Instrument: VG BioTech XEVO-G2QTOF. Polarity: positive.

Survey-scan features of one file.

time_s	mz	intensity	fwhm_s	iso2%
292	333.147	3.6e2	2	-
292	89.509	4.5e2	0	-
292	159.968	3.8e2	1	-
292	335.162	3.5e2	1	-
292	191.144	4.9e2	1	-
292	500.206	3.8e2	3	-
292	98.513	3.5e2	2	-
292	111.522	3.5e2	2	-
293	207.065	5.1e2	2	-
293	184.987	3.4e2	3	-
293	377.135	5.2e2	2	-
293	647.121	4.0e2	1	-
293	207.066	6.4e2	1	-
293	90.507	4.8e2	1	-
293	199.990	4.2e2	2	-
293	650.270	3.5e2	0	-
294	152.071	4.0e2	1	-
294	635.269	5.2e2	2	-
294	621.293	3.4e2	1	-
294	255.112	4.3e2	2	-
295	508.213	5.0e2	2	-
295	212.092	7.8e2	2	-
295	287.140	5.3e2	2	-
295	703.204	3.4e2	1	-
295	268.580	7.4e2	2	-
295	619.276	5.6e2	2	-
295	647.132	4.0e2	2	-
295	631.285	3.4e2	1	-
295	508.208	5.0e2	2	-
295	536.149	4.6e2	1	-
295	605.296	6.4e2	3	-
295	89.505	5.6e2	1	-
295	631.269	3.4e2	1	-
295	651.296	8.1e2	2	-
295	329.610	7.4e2	3	-
295	330.114	7.1e2	2	-
295	793.334	6.3e2	1	-
295	666.288	4.7e2	2	-
295	573.264	3.7e2	2	-
295	512.200	6.4e2	1	-
295	575.296	3.8e2	1	-
295	575.284	3.5e2	1	-
296	665.275	7.8e2	1	-
296	468.215	3.6e2	2	-
296	512.213	4.6e2	0	-
296	603.285	6.2e2	1	-
296	199.988	4.8e2	3	-
296	483.239	3.6e2	1	-
296	241.205	3.7e2	2	-
296	268.576	5.2e2	1	-
297	184.986	4.9e2	2	-
297	647.120	3.5e2	1	-
297	603.277	4.9e2	1	-
297	585.269	4.7e2	2	-
297	171.151	4.2e2	2	-
297	457.208	6.5e2	3	-
297	165.091	5.4e2	2	-
298	650.296	5.9e2	1	-
298	111.985	3.4e2	1	-
298	89.507	7.3e2	1	-
298	212.093	4.0e2	1	-
298	207.139	4.7e2	1	-
299	156.968	3.7e2	2	-
300	207.067	4.3e2	5	-
300	199.989	5.3e2	1	-
300	90.507	4.2e2	2	-
300	199.992	4.7e2	1	-
300	209.156	4.3e2	1	-
300	158.004	5.5e2	5	-
300	96.962	3.8e2	2	-
301	111.522	4.6e2	1	-
301	192.150	3.9e2	1	-
301	457.211	3.8e2	1	-
301	229.143	4.8e2	2	-
301	159.965	4.7e2	3	-
301	207.160	4.7e2	2	-
301	133.100	4.3e2	1	-
301	110.522	4.2e2	3	-
302	133.102	6.1e2	3	-
302	229.139	3.7e2	1	-
302	457.207	7.1e2	1	-
302	421.192	3.8e2	1	-
302	171.997	5.5e2	1	-
302	439.207	4.4e2	1	-
302	421.186	4.1e2	2	-
302	510.122	3.5e2	2	-
303	573.277	4.4e2	1	-
303	182.084	4.2e2	2	-
303	141.985	3.5e2	2	-
303	116.072	6.5e2	3	-
304	133.104	3.9e2	1	-
304	90.506	4.4e2	1	-
304	130.008	3.5e2	2	-
304	169.978	7.9e2	4	-
304	159.966	4.4e2	3	-
305	111.985	3.7e2	1	-
305	647.126	3.6e2	1	-
305	225.150	4.2e2	2	-
305	287.143	5.4e2	1	-
305	574.277	4.0e2	1	-
306	631.276	7.4e2	0	-
306	602.272	5.2e2	1	-
306	98.513	3.6e2	3	-
306	631.286	4.7e2	1	-
306	452.219	5.6e2	3	-
306	633.254	7.9e2	1	-
306	338.104	4.8e2	2	-
306	602.283	3.4e2	1	-
306	512.203	5.5e2	1	-
306	123.069	3.8e2	1	-
307	673.198	4.9e2	1	-
307	313.118	4.1e2	1	-
307	591.282	3.4e2	1	-
307	636.276	5.7e2	3	-
307	111.523	4.4e2	1	-
307	124.077	4.4e2	2	-
307	141.078	3.9e2	1	-
307	301.139	3.4e2	2	-
307	617.263	6.9e2	1	-
307	496.210	4.0e2	2	-
307	207.066	3.6e2	1	-
307	602.274	7.1e2	1	-
307	182.084	5.8e2	1	-
307	633.267	5.7e2	1	-
307	314.604	7.8e2	3	-
307	336.597	7.8e2	2	-
307	329.097	4.2e2	3	-
307	622.286	3.7e2	0	-
307	164.072	3.8e2	1	-
307	337.105	3.6e2	1	-
307	512.193	3.6e2	1	-
308	314.107	4.5e2	1	-
308	617.259	4.0e2	1	-
308	336.601	4.6e2	1	-
308	301.135	3.5e2	1	-
308	468.211	3.5e2	3	-
308	512.202	6.8e2	1	-
309	207.067	3.9e2	1	-
309	635.279	7.1e2	2	-
309	137.991	3.4e2	1	-
309	335.061	3.3e2	1	-
309	459.132	3.7e2	1	-
310	601.265	4.4e2	1	-
310	488.132	5.2e2	1	-
310	159.963	3.4e2	2	-
310	342.262	6.4e2	1	-
310	199.988	5.6e2	3	-
310	90.508	3.9e2	2	-
310	96.962	3.7e2	6	-
311	171.150	4.9e2	3	-
311	338.106	3.4e2	0	-
311	326.109	4.4e2	1	-
311	343.116	3.4e2	1	-
311	110.522	3.4e2	4	-
311	573.279	3.7e2	3	-
311	90.505	5.2e2	0	-
311	488.139	4.1e2	1	-
312	191.144	4.2e2	1	-
312	619.283	8.2e2	2	-
312	635.279	3.4e2	3	-
312	199.990	4.4e2	4	-
314	154.992	5.9e2	5	-
314	89.509	6.2e2	1	-
314	199.986	4.3e2	1	-
314	96.960	3.5e2	1	-
315	663.273	4.2e2	1	-
315	169.979	7.7e2	11	-
315	154.993	4.0e2	2	-
316	159.963	4.8e2	3	-
316	96.962	4.2e2	4	-
316	199.986	4.0e2	1	-
316	156.966	3.4e2	2	-
316	158.001	5.2e2	2	-
316	199.989	6.8e2	5	-
317	543.218	5.5e2	1	-
317	617.261	8.2e2	2	-
317	111.520	3.9e2	1	-
317	90.507	3.7e2	1	-
317	137.988	6.1e2	2	-
317	663.264	3.6e2	3	-
317	209.156	3.5e2	1	-
317	573.267	3.5e2	1	-
318	617.270	4.4e2	1	-
318	156.968	3.7e2	2	-
318	169.975	6.4e2	0	-
318	171.149	3.5e2	1	-
318	139.989	4.4e2	11	-
318	158.000	4.1e2	1	-
319	111.524	3.7e2	3	-
319	90.507	3.5e2	1	-
319	207.065	3.6e2	1	-
319	171.145	3.6e2	1	-
319	111.986	4.2e2	1	-
320	156.969	3.6e2	1	-
320	184.987	5.7e2	5	-
320	98.513	3.6e2	1	-
320	116.072	6.6e2	4	-
321	90.504	4.0e2	1	-
321	543.210	7.2e2	2	-
321	159.964	4.1e2	2	-
